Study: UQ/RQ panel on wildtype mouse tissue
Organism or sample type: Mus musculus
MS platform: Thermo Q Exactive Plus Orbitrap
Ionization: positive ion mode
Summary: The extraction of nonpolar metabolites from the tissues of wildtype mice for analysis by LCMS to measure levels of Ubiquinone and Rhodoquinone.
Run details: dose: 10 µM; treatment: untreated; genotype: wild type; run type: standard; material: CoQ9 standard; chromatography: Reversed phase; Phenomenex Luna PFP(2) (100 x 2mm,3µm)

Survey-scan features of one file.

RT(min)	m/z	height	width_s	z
4.15	672.5	6.3e4	16	-
4.15	686.5	4.8e4	7	-
4.15	716.6	4.8e4	16	1
4.15	614.5	4.0e4	21	-
4.15	656.5	3.6e4	7	-
4.16	962.7	6.8e5	2	1
4.16	870.5	2.7e5	2	1
4.16	990.7	1.6e5	4	-
4.16	948.6	1.0e5	2	1
4.16	967.6	8.3e4	2	1
4.16	602.5	7.1e4	2	-
4.16	947.6	6.0e4	3	-
4.16	603.5	4.9e4	4	-
4.16	730.6	4.1e4	17	1
4.16	992.7	3.8e4	2	-
4.16	632.5	3.4e4	3	-
4.17	700.6	4.0e4	7	-
4.17	744.6	3.3e4	13	1
4.18	642.5	5.8e4	14	1
4.19	612.5	3.8e4	5	1
4.19	677.5	3.3e4	9	-
4.20	616.5	3.4e4	14	-
4.21	856.5	6.3e4	6	1
4.21	644.5	5.1e4	22	1
4.21	884.6	4.4e4	2	1
4.21	656.5	4.0e4	8	-
4.22	612.5	3.3e4	9	-
4.23	702.2	8.2e5	2	1
4.23	703.2	5.4e5	2	-
4.23	704.2	4.2e5	2	1
4.23	934.6	9.5e4	5	1
4.23	625.4	4.6e4	19	-
4.23	632.4	4.1e4	2	1
4.23	660.4	4.0e4	2	-
4.23	652.5	3.4e4	2	1
4.24	674.5	4.1e5	2	1
4.24	690.5	2.5e5	3	1
4.24	603.5	1.4e5	2	1
4.24	702.5	1.2e5	2	1
4.24	607.4	6.4e4	2	1
